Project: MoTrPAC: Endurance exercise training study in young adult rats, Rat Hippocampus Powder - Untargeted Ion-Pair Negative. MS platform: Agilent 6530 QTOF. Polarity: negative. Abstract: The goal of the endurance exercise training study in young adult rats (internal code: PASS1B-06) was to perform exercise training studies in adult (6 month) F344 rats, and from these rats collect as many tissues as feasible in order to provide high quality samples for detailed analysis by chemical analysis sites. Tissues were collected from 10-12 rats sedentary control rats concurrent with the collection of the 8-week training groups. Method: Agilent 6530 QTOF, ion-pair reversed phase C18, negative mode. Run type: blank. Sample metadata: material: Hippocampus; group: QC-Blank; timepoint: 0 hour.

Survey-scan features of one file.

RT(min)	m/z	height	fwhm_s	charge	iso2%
2.27	545.015	3.4e3	33	-	-
2.27	474.968	3.3e3	67	-	-
2.28	556.971	5.5e3	42	-	-
2.28	217.003	4.4e3	49	-	-
2.28	703.003	2.6e3	30	-	-
2.28	562.987	2.5e3	77	-	-
2.30	720.976	3.4e3	59	-	-
2.30	632.956	2.3e3	67	-	-
2.33	558.078	3.0e3	20	-	-
2.33	616.091	2.9e3	17	-	-
2.33	534.088	2.3e3	22	-	-
2.33	698.093	2.3e3	21	-	-
2.33	141.017	2.2e3	20	-	-
2.35	535.197	3.2e3	9	-	-
2.35	552.060	3.1e3	18	-	-
2.35	476.076	2.6e3	11	-	-
2.35	617.199	2.5e3	8	-	-
2.37	458.103	5.0e3	22	-	-
2.37	540.106	4.1e3	21	-	-
2.37	634.063	3.5e3	22	-	-
2.37	376.100	3.1e3	13	-	-
2.37	622.109	2.2e3	22	-	-
2.37	294.097	2.0e3	13	-	-
2.40	453.193	2.8e3	8	-	-
2.40	716.066	2.2e3	21	-	-
2.47	656.949	2.3e3	46	-	-
2.48	640.969	2.1e3	67	-	-
2.50	216.854	3.9e3	62	-	-
2.53	732.931	2.2e3	25	1	-
2.55	574.949	2.5e3	23	-	-
2.57	796.961	2.2e3	45	-	-
4.91	158.939	1.1e4	97	-	-
5.01	955.971	7.4e3	5	-	-
5.01	982.994	5.2e3	5	-	-
5.03	980.017	1.4e5	4	1	4
5.03	1037.931	2.3e4	4	1	-
5.03	1079.942	1.3e4	4	1	-
5.03	1051.947	1.1e4	4	1	-
5.03	1122.963	3.6e3	5	-	-
5.03	966.002	3.6e3	4	-	-
5.03	1062.020	2.2e3	8	-	-
5.23	217.004	2.5e3	51	-	-
5.36	529.924	2.2e3	56	-	-
5.89	310.202	4.0e3	5	-	-
5.89	234.976	2.9e3	6	-	-
5.89	201.958	2.2e3	5	-	-
5.91	102.976	7.2e3	21	-	-
5.91	115.921	2.1e3	5	-	-
6.01	116.929	2.8e4	5	1	7
6.01	130.944	1.2e4	5	-	-
6.01	346.296	1.1e4	4	1	-
6.01	59.015	8.7e3	5	-	-
6.01	100.934	4.2e3	4	-	-
6.01	132.924	4.2e3	5	-	-
6.01	99.926	4.1e3	5	-	-
6.01	368.154	4.1e3	4	1	-
6.01	234.975	3.4e3	5	-	-
6.01	131.944	2.3e3	4	-	-
6.01	115.921	2.2e3	5	-	-
6.03	476.141	5.9e3	5	1	22
6.03	462.127	4.1e3	4	1	-
6.03	490.158	2.1e3	4	-	-
6.09	955.972	4.4e3	7	1	31
6.11	134.895	4.6e3	7	1	33
6.14	141.017	2.2e3	12	-	-
6.23	505.001	6.8e3	15	1	-
6.23	580.987	2.9e3	13	1	-
6.24	381.009	3.1e3	15	-	-
6.26	422.998	6.6e3	12	-	-
6.26	540.973	2.5e3	11	-	-
6.28	598.958	2.3e3	14	1	61
6.29	622.975	2.3e3	14	1	-
6.34	414.030	2.2e3	13	-	-
6.34	453.985	2.1e3	15	-	-
6.36	207.058	6.5e3	6	-	-
6.36	571.042	3.7e3	8	-	-
6.36	513.091	3.5e3	5	-	-
6.36	480.072	3.4e3	5	-	-
6.36	522.060	3.4e3	5	-	-
6.36	471.043	2.3e3	5	-	-
6.38	92.035	5.1e3	8	-	-
6.38	489.039	4.3e3	8	-	-
6.38	456.019	3.9e3	13	-	-
6.38	398.068	2.7e3	5	-	-
6.38	447.051	2.5e3	8	-	-
6.38	546.112	2.4e3	5	-	-
6.38	604.063	2.4e3	7	-	-
6.38	493.024	2.1e3	5	-	-
6.39	426.984	2.2e3	12	-	-
6.41	496.033	2.3e3	9	-	-
6.43	538.021	4.1e3	14	-	-
6.43	620.023	2.4e3	13	-	-
6.44	532.004	2.5e3	13	-	-
6.51	1037.931	2.5e3	64	-	-
6.59	527.072	2.4e3	9	1	-
6.59	445.069	2.4e3	12	-	-
6.61	569.060	2.2e3	10	1	-
6.64	600.949	2.2e3	10	-	-
6.68	540.971	3.1e3	71	-	-
6.74	516.956	3.5e3	65	-	-
